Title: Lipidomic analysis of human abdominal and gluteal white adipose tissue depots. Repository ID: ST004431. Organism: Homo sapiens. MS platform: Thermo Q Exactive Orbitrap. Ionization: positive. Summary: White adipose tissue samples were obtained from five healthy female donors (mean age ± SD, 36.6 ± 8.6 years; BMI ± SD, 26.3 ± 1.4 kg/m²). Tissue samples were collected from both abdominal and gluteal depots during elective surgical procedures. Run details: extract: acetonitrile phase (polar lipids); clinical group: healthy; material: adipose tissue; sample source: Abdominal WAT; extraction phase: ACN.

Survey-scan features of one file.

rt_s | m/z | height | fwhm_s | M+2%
2041 | 318.2282 | 2.3e4 | 27 | -
2044 | 615.7259 | 3.2e4 | 33 | -
2044 | 314.2333 | 2.5e4 | 77 | -
2047 | 593.7126 | 2.6e4 | 27 | -
2047 | 528.3920 | 2.2e4 | 57 | -
2049 | 644.9088 | 3.2e4 | 49 | -
2052 | 630.2340 | 2.9e4 | 22 | -
2052 | 318.1917 | 2.3e4 | 30 | -
2055 | 542.4081 | 2.7e4 | 13 | -
2055 | 298.2021 | 2.2e4 | 41 | -
2057 | 352.8368 | 2.8e4 | 22 | -
2057 | 314.1968 | 2.5e4 | 71 | -
2057 | 285.1338 | 2.3e4 | 16 | -
2057 | 548.3478 | 2.3e4 | 40 | -
2057 | 256.2642 | 1.9e4 | 33 | -
2060 | 332.2072 | 2.9e4 | 95 | -
2063 | 470.8228 | 2.0e4 | 57 | -
2063 | 552.3945 | 2.0e4 | 16 | -
2065 | 351.8964 | 2.7e4 | 60 | -
2065 | 659.7510 | 2.7e4 | 16 | -
2065 | 272.8769 | 2.6e4 | 57 | -
2065 | 452.2350 | 2.6e4 | 87 | -
2065 | 519.4099 | 2.2e4 | 30 | -
2065 | 392.2293 | 2.1e4 | 19 | -
2068 | 336.1293 | 2.4e4 | 46 | -
2068 | 475.3838 | 2.2e4 | 41 | -
2071 | 466.3649 | 2.6e4 | 65 | -
2071 | 337.2361 | 2.2e4 | 24 | -
2074 | 577.5200 | 2.2e4 | 19 | -
2076 | 303.9394 | 2.5e4 | 22 | -
2076 | 341.8619 | 2.1e4 | 38 | -
2084 | 517.3943 | 2.4e4 | 21 | -
